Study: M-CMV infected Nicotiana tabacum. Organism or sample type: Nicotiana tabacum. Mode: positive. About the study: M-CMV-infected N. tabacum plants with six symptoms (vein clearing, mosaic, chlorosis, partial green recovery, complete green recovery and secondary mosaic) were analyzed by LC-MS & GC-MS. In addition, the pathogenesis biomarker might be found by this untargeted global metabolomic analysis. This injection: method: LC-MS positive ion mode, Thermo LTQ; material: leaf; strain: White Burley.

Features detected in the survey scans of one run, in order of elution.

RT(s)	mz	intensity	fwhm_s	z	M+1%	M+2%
229	315.4	2.1e4	4	-	-	-
229	157.1	1.5e4	61	-	-	-
229	283.3	1.5e4	4	-	-	-
229	312.2	1.3e4	4	-	-	-
229	503.4	1.2e4	2	-	-	-
229	539.4	1.1e4	5	-	-	-
229	578.6	1.1e4	9	1	61	-
229	307.3	1.1e4	12	-	-	-
229	856.0	1.1e4	2	-	-	-
230	300.2	2.0e4	2	-	-	-
230	534.1	1.4e4	3	-	-	-
230	298.2	1.3e4	3	-	-	-
230	149.1	4.2e4	3	-	-	-
230	179.4	2.9e4	5	-	-	-
231	185.1	4.0e4	60	-	-	-
231	263.2	1.4e4	3	-	-	-
231	346.3	1.4e4	2	-	-	-
231	257.3	1.1e4	6	-	-	-
232	378.2	3.4e4	2	-	-	-
232	258.1	2.7e4	3	-	-	-
232	377.2	2.7e4	2	-	-	-
232	361.3	2.3e4	2	-	-	-
232	376.4	2.1e4	3	-	-	-
232	383.4	1.9e4	3	-	-	-
232	241.2	1.9e4	3	-	-	-
232	360.3	1.8e4	3	-	-	-
232	379.2	1.6e4	2	-	-	-
232	381.4	1.4e4	3	-	-	-
232	253.4	1.4e4	4	-	-	-
232	345.3	1.3e4	2	-	-	-
232	382.4	1.3e4	3	-	-	-
232	359.2	1.1e4	3	-	-	-
232	319.2	3.6e4	2	1	29	-
232	259.2	3.2e4	2	-	-	-
232	956.3	2.9e4	3	-	-	-
232	117.1	1.2e4	23	-	-	-
232	138.1	1.1e4	10	-	-	-
232	268.2	1.1e4	4	-	-	-
232	389.4	3.3e4	2	-	-	-
232	239.2	2.8e4	3	-	-	-
